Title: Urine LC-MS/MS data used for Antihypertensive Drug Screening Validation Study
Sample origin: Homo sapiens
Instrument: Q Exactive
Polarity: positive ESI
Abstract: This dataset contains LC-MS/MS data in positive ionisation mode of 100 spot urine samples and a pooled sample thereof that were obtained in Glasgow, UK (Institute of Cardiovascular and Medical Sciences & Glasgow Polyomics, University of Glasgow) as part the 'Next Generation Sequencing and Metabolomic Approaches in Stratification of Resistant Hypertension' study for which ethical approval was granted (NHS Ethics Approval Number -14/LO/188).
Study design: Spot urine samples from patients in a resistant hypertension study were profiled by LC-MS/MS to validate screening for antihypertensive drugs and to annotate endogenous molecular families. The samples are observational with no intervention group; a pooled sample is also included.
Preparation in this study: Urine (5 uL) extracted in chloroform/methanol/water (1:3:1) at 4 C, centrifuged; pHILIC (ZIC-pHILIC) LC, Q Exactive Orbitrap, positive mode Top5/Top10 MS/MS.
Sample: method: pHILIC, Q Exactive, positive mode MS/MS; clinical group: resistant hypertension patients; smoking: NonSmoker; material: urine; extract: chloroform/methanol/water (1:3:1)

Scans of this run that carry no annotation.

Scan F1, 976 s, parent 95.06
Peak,mass,Abundance
1,53.9976,999
2,95.0607,608
3,54.0341,338
4,55.9380,45

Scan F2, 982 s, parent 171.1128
Peak,mass,Abundance
1,125.1075,999
2,171.1133,859
3,72.0445,225
4,55.0546,136
5,100.1124,113
6,89.0707,105
7,84.0809,104
8,57.0577,67
9,72.0810,64
10,108.0804,48
11,111.0919,48
12,113.1068,42

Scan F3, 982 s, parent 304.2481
Peak,mass,Abundance
1,111.1164,999
2,69.0700,879
3,55.0544,143
4,199.1683,103
5,53.0024,65

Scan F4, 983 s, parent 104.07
Peak,mass,Abundance
1,60.0811,999
2,58.0655,682
3,62.9819,244

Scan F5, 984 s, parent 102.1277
Peak,mass,Abundance
1,102.1280,999
2,74.0964,207
3,58.0655,134
4,61.0398,62
5,72.0810,48
6,57.0700,26
7,57.0450,9

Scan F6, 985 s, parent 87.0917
Peak,mass,Abundance
1,70.0654,999
2,87.0918,179
3,53.0388,116
4,58.0654,73

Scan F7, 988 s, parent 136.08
Peak,mass,Abundance
1,72.0806,999
2,91.0543,111
3,95.0600,53

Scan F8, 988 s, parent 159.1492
Peak,mass,Abundance
1,83.0492,999
2,100.0754,834
3,159.1496,336
4,55.0544,274
5,60.0810,199
6,72.0444,93
7,72.0804,81
8,98.0960,43

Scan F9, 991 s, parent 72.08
Peak,mass,Abundance
1,72.0810,999
2,55.0547,209
3,57.0578,139
4,56.0497,14
5,53.0389,11

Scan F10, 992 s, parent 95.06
Peak,mass,Abundance
1,53.9977,999
2,95.0600,839
3,54.0343,457
4,68.0496,120

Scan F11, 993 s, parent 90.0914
Peak,mass,Abundance
1,72.0810,999
2,90.0912,518
3,70.0654,105

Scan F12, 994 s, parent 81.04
Peak,mass,Abundance
1,54.0342,999
2,53.9976,259
3,65.9938,63

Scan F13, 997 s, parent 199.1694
Peak,mass,Abundance
1,69.0700,999
2,111.1163,739
3,55.0546,142
4,53.0026,94

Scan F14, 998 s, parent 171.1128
Peak,mass,Abundance
1,125.1076,999
2,171.1132,865
3,72.0446,273
4,100.1124,118
5,55.0542,117
6,108.0804,115
7,72.0810,76
8,84.0809,55
9,89.0707,50
10,111.0919,43

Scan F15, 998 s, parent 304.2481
Peak,mass,Abundance
1,111.1163,999
2,69.0700,759
3,199.1684,144
4,55.0544,115
5,53.0024,60

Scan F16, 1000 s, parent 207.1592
Peak,mass,Abundance
1,89.0595,999
2,57.0700,253
3,55.0546,140
4,133.0858,90
5,101.0963,88
6,151.0958,75
7,68.9356,52
8,53.9514,46

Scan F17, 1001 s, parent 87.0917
Peak,mass,Abundance
1,70.0649,999
2,53.0390,130
3,87.0919,111
4,58.0655,78

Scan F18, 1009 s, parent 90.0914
Peak,mass,Abundance
1,72.0810,999
2,90.0912,480
3,70.0654,100
4,73.0839,96

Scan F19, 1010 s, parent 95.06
Peak,mass,Abundance
1,53.9977,999
2,95.0599,683
3,54.0343,577
4,68.0496,77
5,53.0469,53

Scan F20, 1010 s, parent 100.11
Peak,mass,Abundance
1,100.1125,999
2,55.0544,531
3,72.0804,325
4,83.0850,215
5,58.0290,58

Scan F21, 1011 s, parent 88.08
Peak,mass,Abundance
1,88.0761,999
2,70.0649,553
3,71.0685,27
4,60.0809,26
5,53.0389,23

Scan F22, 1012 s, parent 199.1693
Peak,mass,Abundance
1,69.0700,999
2,111.1163,709
3,55.0548,140
4,53.0026,66

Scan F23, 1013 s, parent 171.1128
Peak,mass,Abundance
1,125.1075,999
2,171.1132,841
3,72.0444,277
4,100.1124,154
5,89.0706,146
6,55.0546,113
7,72.0810,108
8,57.0577,102
9,84.0809,66
10,108.0804,63
11,83.0850,51
12,111.0919,48

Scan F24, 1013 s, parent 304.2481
Peak,mass,Abundance
1,111.1163,999
2,69.0700,739
3,199.1684,117
4,55.0547,106
5,53.0027,56

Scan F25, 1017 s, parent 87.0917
Peak,mass,Abundance
1,70.0650,999
2,87.0919,161
3,53.0389,115

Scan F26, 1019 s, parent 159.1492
Peak,mass,Abundance
1,83.0493,999
2,100.0754,759
3,159.1499,331
4,55.0548,310
5,60.0809,145
6,72.0810,119
7,72.0444,102

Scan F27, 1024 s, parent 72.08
Peak,mass,Abundance
1,72.0810,999
2,55.0547,226
3,57.0578,103
4,56.0497,16

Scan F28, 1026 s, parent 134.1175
Peak,mass,Abundance
1,134.1168,999
2,72.0810,699
3,60.0809,248
4,75.0443,65
5,130.0867,53

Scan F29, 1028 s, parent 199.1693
Peak,mass,Abundance
1,69.0700,999
2,111.1164,615
3,55.0548,156
4,53.0026,53

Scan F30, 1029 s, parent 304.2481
Peak,mass,Abundance
1,111.1173,999
2,69.0698,763
3,199.1688,135
4,55.0546,122
5,53.0026,67

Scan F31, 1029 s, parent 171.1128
Peak,mass,Abundance
1,125.1074,999
2,171.1131,822
3,72.0444,278
4,108.0814,107
5,55.0546,97
6,89.0714,93
7,100.1124,82
8,72.0809,56
9,111.0919,55
10,84.0809,41

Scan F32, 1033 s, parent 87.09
Peak,mass,Abundance
1,70.0654,999
2,87.0919,162
3,53.0389,106
4,58.0654,46

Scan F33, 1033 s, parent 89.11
Peak,mass,Abundance
1,72.0810,999
2,55.0547,181
3,72.0445,140

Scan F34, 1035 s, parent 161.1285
Peak,mass,Abundance
1,84.0809,999
2,72.0810,885
3,144.1012,224
4,130.0867,158
5,161.1282,101

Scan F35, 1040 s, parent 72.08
Peak,mass,Abundance
1,72.0809,999
2,55.0547,244
3,57.0577,121
4,56.0501,21
5,55.9444,10

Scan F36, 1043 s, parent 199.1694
Peak,mass,Abundance
1,69.0700,999
2,111.1163,629
3,55.0547,139
4,53.0028,102
5,83.0857,46

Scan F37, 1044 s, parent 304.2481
Peak,mass,Abundance
1,111.1163,999
2,69.0700,779
3,199.1682,136
4,55.0547,120
5,53.0027,59

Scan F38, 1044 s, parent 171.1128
Peak,mass,Abundance
1,125.1071,999
2,171.1128,955
3,72.0442,213
4,100.1124,155
5,89.0714,141
6,57.0577,112
7,72.0809,62
8,55.0546,59
9,84.0809,57
10,108.0803,52
11,111.0918,41

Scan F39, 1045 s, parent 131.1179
Peak,mass,Abundance
1,114.0910,999
2,72.0810,934
3,107.9506,295
4,62.9292,256
5,131.1186,196
6,72.0444,79
7,70.0648,51
8,87.0918,47
9,121.9666,43

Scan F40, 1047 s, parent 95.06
Peak,mass,Abundance
1,53.9977,999
2,95.0600,874
3,54.0342,386
4,68.0496,111
5,66.0339,68
